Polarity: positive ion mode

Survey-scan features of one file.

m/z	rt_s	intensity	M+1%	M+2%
319.113	246	6.2e1	-	-
339.078	246	6.2e1	-	-
334.071	246	6.1e1	-	-
200.089	246	5.7e1	-	-
156.991	247	7.3e1	-	-
173.101	247	5.2e1	-	-
315.049	247	3.8e1	-	-
178.990	247	4.4e1	-	-
663.153	248	1.0e2	-	-
421.002	248	3.6e1	-	-
297.077	248	3.6e1	-	-
424.015	248	1.4e2	-	-
194.053	248	1.3e2	-	-
339.000	248	1.3e2	-	-
211.058	248	1.0e2	-	-
709.054	248	9.0e1	-	-
233.969	248	9.0e1	-	-
382.016	248	8.9e1	-	-
325.053	248	7.9e1	-	-
326.060	248	6.9e1	-	-
382.997	248	6.7e1	-	-
161.023	248	5.5e1	-	-
422.005	248	4.8e1	-	-
141.960	249	1.1e2	-	-
609.109	249	3.6e1	-	-
125.966	249	6.3e1	-	-
139.987	251	6.3e1	-	-
236.285	252	8.4e1	-	-
648.078	252	3.5e1	-	-
512.145	253	9.4e1	-	-
413.069	253	9.3e1	23	-
377.051	253	8.6e1	-	-
417.066	253	8.0e1	-	-
322.988	253	7.5e1	-	-
973.213	253	5.6e1	-	-
109.028	253	4.9e1	-	-
314.049	253	4.5e1	-	-
231.047	253	1.5e2	-	-
340.158	253	1.2e2	-	-
345.114	253	1.2e2	-	-
127.039	253	1.0e2	-	-
361.086	253	8.0e1	-	-
376.042	253	6.8e1	-	-
483.060	253	6.2e1	-	-
190.027	253	5.9e1	-	-
210.542	253	4.8e1	-	-
191.023	253	3.8e1	-	-
149.933	254	6.2e1	-	-
210.538	254	4.1e1	-	-
297.081	255	3.4e1	-	-
251.088	256	4.8e1	-	-
142.993	256	4.7e1	-	-
443.295	257	1.4e2	-	-
149.021	257	3.5e1	-	-
182.962	258	6.6e1	22	-
297.087	260	3.6e1	-	-
186.956	263	6.7e1	-	-
219.100	263	3.6e1	-	-
101.009	263	6.6e1	-	-
139.988	264	7.9e1	-	-
223.106	265	1.1e2	-	-
383.841	265	5.1e1	-	-
382.845	265	4.2e1	-	-
319.111	265	4.1e1	-	-
234.090	265	3.8e1	-	-
178.084	265	6.2e1	-	-
399.015	265	3.5e1	-	-
182.963	267	5.9e1	-	-
177.054	267	5.1e1	-	-
160.074	268	1.1e2	-	-
112.016	268	8.8e1	-	-
114.959	269	6.1e1	-	-
142.991	269	4.1e1	-	-
116.964	269	4.1e1	-	-
741.225	269	3.8e1	-	-
225.149	270	9.4e1	-	-
181.123	270	5.2e1	-	-
140.995	271	9.3e1	-	-
182.963	271	6.3e1	-	-
178.990	271	5.5e1	-	-
100.961	271	3.4e1	-	-
147.933	272	6.5e1	-	-
363.141	272	8.9e1	-	-
381.102	272	6.7e1	-	-
191.052	272	3.6e1	-	-
571.086	273	1.3e2	30	46
678.111	273	1.0e2	-	-
681.098	273	8.1e1	-	-
528.054	273	7.9e1	-	-
717.152	273	6.1e1	-	-
694.120	273	5.8e1	-	-
287.052	273	5.2e1	-	-
674.113	273	5.2e1	-	-
632.081	273	4.8e1	-	-
707.058	273	3.6e1	-	-
130.969	273	5.4e1	-	-
528.063	274	5.9e1	-	-
206.078	275	4.0e1	-	-
341.138	276	4.1e1	-	-
520.190	276	4.9e1	-	-
186.969	277	1.2e2	-	-
128.952	277	5.2e1	-	-
625.134	277	3.5e1	-	-
138.979	278	1.3e2	-	-
219.099	278	1.0e2	17	-
112.014	279	4.8e1	-	-
603.215	280	4.1e1	-	-
413.039	280	3.4e1	-	-
141.960	280	8.9e1	-	-
119.960	280	3.9e1	-	-
186.971	281	1.1e2	-	-
147.936	282	6.9e1	-	-
305.973	283	8.2e1	-	-
297.081	283	3.9e1	-	-
307.966	283	3.4e1	-	-
344.996	284	4.2e1	-	-
177.054	284	7.9e1	-	-
325.104	284	5.8e1	-	-
565.061	284	5.6e1	-	-
563.068	285	1.1e2	-	-
489.136	285	6.1e1	-	-
409.180	285	4.1e1	-	-
609.072	285	3.5e1	-	-
373.130	285	5.4e1	-	-
207.141	285	4.1e1	-	-
139.987	286	7.0e1	-	-
405.069	287	7.0e1	-	-
322.987	287	5.9e1	-	-
178.991	287	4.7e1	-	-
149.023	287	4.1e1	-	-
125.965	287	6.4e1	-	-
130.967	287	3.4e1	-	-
759.160	289	8.8e1	-	-
187.981	289	4.6e1	-	-
417.973	289	3.4e1	-	-
715.026	289	1.4e2	-	-
392.041	289	1.1e2	-	-
465.052	289	1.0e2	-	-
798.126	289	7.7e1	-	-
354.019	289	7.4e1	-	-
426.157	289	7.3e1	-	-
717.028	289	7.2e1	-	-
745.133	289	5.9e1	-	-
1088.180	289	5.4e1	-	-
417.966	289	4.7e1	-	-
529.120	289	4.6e1	-	-
351.016	289	4.5e1	-	-
442.022	289	4.5e1	-	-
1475.174	290	1.1e2	-	-
601.061	290	9.5e1	-	-
1473.167	290	9.4e1	-	-
605.064	290	8.9e1	37	-
766.111	290	8.5e1	-	-
619.075	290	8.1e1	-	-
1073.172	290	7.9e1	-	-
1089.169	290	6.9e1	-	-
1049.184	290	6.4e1	-	-
335.060	290	5.6e1	-	-
467.043	290	4.6e1	-	-
1545.116	290	4.5e1	-	-
1105.113	290	4.2e1	-	-
1091.159	290	4.0e1	-	-
443.019	290	3.9e1	-	-
789.114	290	1.3e2	-	-
357.077	290	1.2e2	-	-
633.108	290	1.2e2	39	-
517.133	290	9.9e1	-	-
1059.166	290	9.4e1	-	-
664.130	290	9.3e1	-	-
663.118	290	9.1e1	-	-
531.106	290	8.5e1	-	-
665.137	290	8.4e1	-	-
1201.080	290	7.8e1	94	-
687.168	290	7.5e1	-	-
1133.070	290	6.9e1	-	-
503.115	290	6.9e1	-	-
767.093	290	6.7e1	-	-
811.040	290	6.5e1	-	-
208.792	290	6.3e1	-	-
861.018	290	6.3e1	-	-
369.010	290	6.2e1	-	-
1045.201	290	6.1e1	53	-
1204.074	290	5.7e1	102	-
1135.088	290	5.4e1	-	-
1131.088	290	5.4e1	-	-
347.093	290	5.3e1	-	-
223.062	290	5.2e1	-	-
365.065	290	4.2e1	-	-
778.093	290	3.8e1	-	-
706.145	290	3.4e1	-	-
815.154	291	9.9e1	-	-
371.031	291	7.8e1	-	-
707.113	291	7.6e1	-	-
656.216	291	6.9e1	-	-
369.094	291	4.7e1	-	-
996.012	291	4.1e1	-	-
367.012	291	4.0e1	-	-
417.011	291	3.9e1	-	-
656.922	291	3.9e1	-	-
398.023	291	1.3e2	-	-
477.036	291	9.1e1	-	-
415.014	291	7.7e1	-	-
315.131	291	7.7e1	-	-
654.959	291	5.1e1	-	-
469.183	292	5.3e1	-	-
229.973	292	4.2e1	-	-
408.017	292	3.6e1	-	-
763.160	292	1.4e2	42	-
141.959	292	8.5e1	-	-
761.156	292	6.2e1	-	-
415.020	292	4.7e1	-	-
251.186	292	4.4e1	-	-
236.953	292	3.8e1	-	-
365.170	293	1.3e2	-	-
186.969	293	8.4e1	-	-
169.974	293	3.9e1	-	-
561.154	294	1.2e2	-	-
785.077	294	3.9e1	-	-
656.912	294	3.7e1	-	-
209.070	294	1.1e2	-	-
705.129	294	1.0e2	-	-
1132.092	294	7.7e1	-	-
806.046	294	6.3e1	-	-
466.966	294	5.5e1	-	-
524.029	294	5.2e1	55	-
811.029	294	4.8e1	-	-
584.960	294	4.6e1	-	-
480.982	294	3.5e1	-	-
861.981	295	1.4e2	-	-
864.969	295	1.4e2	-	-
1133.088	295	1.4e2	62	-
931.179	295	1.4e2	-	-
722.059	295	1.1e2	-	-
771.085	295	1.1e2	-	-
773.063	295	1.0e2	-	-
793.010	295	9.8e1	-	-
866.973	295	9.3e1	-	-
323.067	295	9.1e1	-	-
933.181	295	9.0e1	-	-
749.094	295	8.6e1	57	-
858.974	295	8.0e1	-	-
372.126	295	8.0e1	-	-
751.076	295	6.7e1	-	-
795.000	295	6.5e1	-	-
808.060	295	6.5e1	-	-
772.072	295	5.7e1	-	-
462.967	295	5.3e1	-	-
1136.092	295	5.2e1	-	-
347.095	295	5.1e1	-	-
486.978	295	4.5e1	-	-
547.145	295	4.4e1	-	-
524.016	295	4.1e1	-	-
721.061	295	1.3e2	-	-
431.029	295	1.1e2	-	-
437.016	295	9.1e1	-	-
698.195	295	8.6e1	-	-
327.069	295	7.5e1	-	-
728.084	295	5.0e1	-	-
169.978	295	4.0e1	-	-
187.985	295	3.9e1	-	-
433.029	295	3.8e1	-	-
484.974	295	3.5e1	-	-
297.073	295	3.5e1	-	-
421.993	296	3.7e1	-	-
576.030	296	1.1e2	-	-
746.114	296	6.6e1	59	-
279.959	297	6.5e1	-	-
615.126	297	3.8e1	-	-
637.294	297	3.5e1	-	-
141.958	299	9.3e1	-	-
182.960	299	5.4e1	-	-
112.016	299	6.1e1	-	-
917.198	299	4.5e1	-	-
186.955	300	4.9e1	-	-
539.234	300	4.1e1	-	-
543.178	300	3.6e1	-	-
338.118	300	3.4e1	-	-
341.135	300	8.0e1	-	-
140.994	301	8.8e1	-	-
130.968	302	4.6e1	-	-
355.112	302	7.6e1	-	-
563.070	302	6.7e1	-	-
142.990	302	4.5e1	-	-
114.961	303	5.2e1	-	-
186.980	303	6.0e1	-	-
559.205	303	5.1e1	-	-
615.121	304	8.4e1	-	-
335.056	304	5.6e1	-	-
474.041	304	4.4e1	-	-
617.117	304	3.7e1	-	-
182.080	305	3.8e1	-	-
133.975	305	4.6e1	-	-
350.113	306	9.2e1	-	-
423.204	306	4.6e1	-	-
116.963	306	3.7e1	-	-
160.040	306	3.5e1	-	-
350.118	306	7.4e1	-	-
393.072	306	4.9e1	-	-
186.970	307	1.1e2	-	-
178.990	310	4.3e1	-	-
297.080	310	3.6e1	-	-
651.268	310	3.5e1	-	-
186.979	311	6.8e1	-	-
105.034	311	3.7e1	-	-
197.117	312	3.5e1	-	-
440.068	314	1.4e2	-	-
617.261	314	5.0e1	-	-
124.111	314	4.1e1	-	-
297.086	314	3.5e1	-	-
747.324	314	1.2e2	58	-
536.016	314	8.3e1	-	-
384.146	314	6.8e1	-	-
188.110	314	5.5e1	-	-
538.009	314	3.9e1	-	-
238.092	314	3.9e1	-	-
130.966	314	3.8e1	-	-
100.959	315	3.7e1	-	-
487.124	315	1.1e2	-	-
149.932	315	7.2e1	-	-
593.079	315	3.5e1	-	-
537.111	316	1.1e2	-	-
799.306	316	1.0e2	-	-
335.058	316	6.8e1	-	-
339.066	316	6.4e1	-	-
481.191	316	6.3e1	-	-
182.963	316	6.0e1	-	-
178.992	316	4.9e1	-	-
488.118	316	4.9e1	-	-
128.953	316	5.1e1	-	-
317.045	316	3.4e1	-	-
783.313	317	9.1e1	52	-
191.142	317	6.7e1	-	-
140.993	317	9.3e1	-	-
840.341	318	4.1e1	-	-
119.958	318	4.5e1	-	-
700.276	318	4.1e1	-	-
185.115	318	3.7e1	-	-
162.988	318	3.6e1	-	-
186.971	321	1.2e2	-	-
114.959	321	4.6e1	-	-
465.093	322	1.4e2	27	-
592.174	322	8.3e1	51	-
443.050	322	7.1e1	-	-
207.063	322	1.1e2	-	-
615.146	323	8.7e1	-	-
159.064	323	5.7e1	-	-
133.975	323	6.3e1	-	-
297.085	325	3.5e1	-	-
140.991	326	9.2e1	-	-
871.332	327	4.5e1	-	-
100.961	327	3.7e1	-	-
225.149	328	4.9e1	-	-
142.991	328	5.1e1	-	-
297.082	328	3.9e1	-	-
145.955	329	1.1e2	-	-
141.959	330	8.1e1	-	-
116.964	331	3.7e1	-	-
142.986	331	3.7e1	-	-
100.957	332	4.5e1	-	-
457.211	333	3.9e1	-	-
140.995	334	9.6e1	-	-
114.958	334	4.9e1	-	-
128.952	336	4.8e1	-	-
141.987	336	3.4e1	-	-
147.934	338	8.3e1	-	-
207.157	338	8.1e1	-	-
229.141	339	5.9e1	-	-
551.126	339	6.2e1	34	48
777.332	340	4.9e1	-	-
130.967	340	3.7e1	-	-
621.293	340	5.1e1	-	-
649.285	340	4.5e1	-	-
177.057	341	4.1e1	-	-
809.328	343	9.0e1	-	-
149.935	343	6.3e1	-	-
186.980	344	7.1e1	-	-
147.936	345	7.5e1	-	-
156.988	346	3.5e1	-	-
191.142	347	6.1e1	-	-
513.120	347	5.1e1	-	-
457.201	347	4.5e1	-	-
171.148	347	5.7e1	-	-
297.080	348	4.2e1	-	-
116.963	348	4.9e1	-	-
192.051	349	6.2e1	-	-
178.990	349	6.1e1	-	-
125.965	349	6.8e1	-	-
241.196	350	7.0e1	-	-
161.093	350	3.4e1	-	-
140.994	351	9.0e1	-	-
154.967	351	7.7e1	-	-
119.959	351	3.6e1	-	-
513.052	354	7.5e1	-	-
114.961	354	4.7e1	-	-
317.053	354	3.5e1	-	-
149.933	355	7.2e1	-	-
1237.038	355	6.7e1	90	-
1236.785	356	4.7e1	143	-
297.082	356	3.6e1	-	-
875.290	357	4.1e1	-	-
